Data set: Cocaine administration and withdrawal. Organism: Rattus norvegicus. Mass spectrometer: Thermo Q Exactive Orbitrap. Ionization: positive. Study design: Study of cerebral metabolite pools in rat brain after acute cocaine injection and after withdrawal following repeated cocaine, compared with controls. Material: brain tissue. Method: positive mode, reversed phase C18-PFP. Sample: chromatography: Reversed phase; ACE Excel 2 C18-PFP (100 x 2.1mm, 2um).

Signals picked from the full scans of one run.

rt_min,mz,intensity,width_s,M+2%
4.83,300.3,6.5e4,3,-
4.83,95.2,4.2e4,7,-
4.83,318.2,3.4e4,18,-
4.84,207.1,8.2e4,4,-
4.85,336.2,4.9e4,3,-
4.86,242.1,6.5e4,3,-
4.87,479.4,2.9e4,5,-
4.87,348.1,5.5e4,5,-
4.87,219.1,5.2e4,3,-
4.87,404.0,2.9e4,4,-
4.88,214.2,3.2e4,6,-
4.88,479.2,2.9e4,3,-
4.89,206.1,7.0e4,7,-
4.89,284.1,5.9e4,3,-
4.90,218.1,4.8e4,13,-
4.90,248.1,4.8e4,2,-
4.90,439.4,3.5e4,4,-
4.90,571.9,3.2e4,2,-
4.90,505.5,3.0e4,2,-
4.90,288.3,7.0e4,2,-
4.90,172.3,5.5e4,4,-
4.90,542.6,2.9e4,3,-
4.90,850.1,2.7e4,3,-
4.90,579.9,2.6e4,2,-
4.92,230.1,4.3e4,3,-
4.93,344.0,6.1e4,4,-
4.93,327.0,5.5e4,3,-
4.93,329.1,5.5e4,3,-
4.93,349.1,3.4e4,3,-
4.93,266.1,2.9e4,9,-
4.93,374.7,8.3e4,2,-
4.93,293.7,6.6e4,2,-
4.93,310.3,5.0e4,3,-
4.93,376.1,4.6e4,4,-
4.93,345.2,4.4e4,3,-
4.93,296.2,3.5e4,3,-
4.93,292.1,3.2e4,11,-
4.93,252.3,3.1e4,4,-
4.93,347.2,3.0e4,7,-
4.93,377.1,2.8e4,3,-
